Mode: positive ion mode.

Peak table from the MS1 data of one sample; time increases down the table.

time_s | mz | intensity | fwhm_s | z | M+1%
864 | 138.971 | 1.2e1 | 4 | - | -
865 | 241.880 | 1.6e1 | 3 | - | -
865 | 615.186 | 1.2e1 | 3 | - | -
865 | 245.868 | 2.2e1 | 8 | - | -
865 | 648.594 | 1.1e1 | 5 | - | -
866 | 145.956 | 2.9e1 | 20 | - | -
866 | 142.990 | 2.0e1 | 19 | - | -
866 | 100.017 | 1.9e1 | 2 | - | -
866 | 182.960 | 3.5e1 | 9 | - | -
866 | 312.242 | 2.5e1 | 3 | - | -
866 | 165.985 | 1.2e1 | 4 | - | -
867 | 538.492 | 1.9e1 | 8 | - | -
867 | 101.511 | 1.4e1 | 18 | - | -
867 | 492.419 | 1.2e1 | 4 | - | -
867 | 115.969 | 2.4e1 | 7 | - | -
867 | 449.232 | 1.9e1 | 4 | - | -
867 | 417.214 | 1.6e1 | 5 | - | -
868 | 540.509 | 1.5e1 | 3 | - | -
868 | 511.181 | 1.6e1 | 5 | - | -
869 | 158.961 | 1.2e1 | 5 | - | -
869 | 352.303 | 3.4e1 | 4 | - | -
869 | 374.274 | 1.3e1 | 5 | - | -
870 | 484.254 | 1.6e1 | 5 | - | -
870 | 165.989 | 1.3e1 | 4 | - | -
870 | 117.962 | 1.2e1 | 8 | - | -
870 | 367.174 | 4.1e1 | 3 | - | -
870 | 302.967 | 2.9e1 | 7 | - | -
870 | 284.904 | 1.9e1 | 4 | - | -
871 | 243.874 | 3.6e1 | 3 | - | -
871 | 542.158 | 2.8e1 | 6 | - | -
871 | 660.597 | 1.1e1 | 4 | - | -
871 | 483.236 | 5.1e1 | 8 | - | -
871 | 604.542 | 1.6e1 | 5 | - | -
872 | 543.136 | 1.3e1 | 5 | - | -
872 | 623.578 | 1.3e1 | 6 | - | -
872 | 538.504 | 1.3e1 | 4 | - | -
873 | 143.961 | 6.6e1 | 27 | - | -
873 | 554.523 | 1.7e1 | 4 | - | -
873 | 536.150 | 1.6e1 | 8 | - | -
873 | 511.194 | 1.3e1 | 4 | - | -
873 | 158.971 | 1.3e1 | 3 | - | -
873 | 290.592 | 5.3e1 | 7 | - | -
873 | 182.963 | 2.9e1 | 4 | - | -
873 | 594.559 | 1.6e1 | 5 | - | -
873 | 101.512 | 1.4e1 | 3 | - | -
874 | 664.610 | 1.4e1 | 4 | - | -
874 | 560.489 | 1.2e1 | 3 | - | -
874 | 186.974 | 4.1e1 | 6 | - | -
874 | 110.021 | 1.3e1 | 6 | - | -
874 | 546.461 | 1.2e1 | 3 | - | -
875 | 141.988 | 3.8e1 | 10 | - | -
875 | 641.063 | 2.1e1 | 4 | - | -
875 | 518.439 | 1.6e1 | 6 | - | -
875 | 648.573 | 1.2e1 | 2 | - | -
875 | 562.487 | 1.3e1 | 2 | - | -
875 | 502.702 | 1.2e1 | 4 | - | -
875 | 114.018 | 1.2e1 | 9 | - | -
876 | 141.984 | 3.7e1 | 7 | - | -
876 | 542.152 | 2.7e1 | 4 | - | -
876 | 223.985 | 2.5e1 | 7 | - | -
876 | 512.200 | 1.9e1 | 11 | - | -
876 | 478.400 | 1.6e1 | 4 | - | -
876 | 709.054 | 1.2e1 | 4 | - | -
876 | 527.202 | 3.2e1 | 12 | - | -
876 | 502.181 | 2.6e1 | 10 | - | -
876 | 291.600 | 2.3e1 | 7 | - | -
876 | 988.442 | 1.6e1 | 5 | - | -
876 | 436.339 | 1.1e1 | 3 | - | -
877 | 243.879 | 5.3e1 | 8 | - | -
877 | 636.593 | 1.9e1 | 4 | - | -
877 | 947.427 | 1.7e1 | 4 | - | -
877 | 506.438 | 1.6e1 | 4 | - | -
877 | 596.571 | 1.5e1 | 10 | - | -
877 | 927.164 | 1.4e1 | 4 | - | -
877 | 966.458 | 3.3e1 | 11 | - | -
877 | 685.072 | 2.6e1 | 10 | - | -
877 | 269.085 | 1.3e1 | 8 | - | -
878 | 290.597 | 4.1e1 | 23 | - | -
878 | 642.549 | 1.8e1 | 5 | - | -
878 | 518.425 | 1.2e1 | 5 | - | -
878 | 271.087 | 5.3e1 | 15 | 2 | 32
878 | 352.305 | 2.9e1 | 3 | - | -
878 | 245.873 | 2.3e1 | 4 | - | -
878 | 988.418 | 1.8e1 | 4 | - | -
878 | 532.458 | 1.4e1 | 3 | - | -
878 | 583.540 | 1.1e1 | 6 | - | -
879 | 483.244 | 6.3e1 | 7 | - | -
879 | 1021.348 | 3.5e1 | 5 | - | -
879 | 1023.384 | 2.5e1 | 5 | - | -
879 | 687.071 | 2.2e1 | 5 | - | -
879 | 682.105 | 1.2e1 | 5 | - | -
879 | 1045.342 | 1.2e1 | 5 | - | -
879 | 737.307 | 5.8e1 | 3 | - | -
879 | 724.317 | 3.4e1 | 2 | - | -
879 | 529.350 | 2.2e1 | 3 | - | -
879 | 512.186 | 2.0e1 | 3 | - | -
879 | 622.577 | 1.8e1 | 5 | - | -
879 | 548.461 | 1.7e1 | 6 | - | -
879 | 644.559 | 1.3e1 | 3 | - | -
880 | 965.459 | 6.6e1 | 5 | - | -
